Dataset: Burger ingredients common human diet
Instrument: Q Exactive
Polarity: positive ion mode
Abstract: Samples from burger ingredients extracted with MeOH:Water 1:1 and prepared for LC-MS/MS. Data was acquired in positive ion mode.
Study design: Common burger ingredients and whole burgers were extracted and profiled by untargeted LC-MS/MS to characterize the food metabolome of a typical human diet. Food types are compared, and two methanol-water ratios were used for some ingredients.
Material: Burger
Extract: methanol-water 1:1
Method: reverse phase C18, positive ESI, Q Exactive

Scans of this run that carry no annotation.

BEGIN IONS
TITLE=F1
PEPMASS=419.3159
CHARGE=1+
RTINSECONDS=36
90.9768 100
106.9511 6
148.0351 19
163.1866 5
216.0157 6
220.9345 20
237.0698 14
263.8300 7
282.9059 36
300.9161 10
304.9874 12
326.9756 11
344.9793 21
350.8936 26
372.9743 23
409.4998 6
END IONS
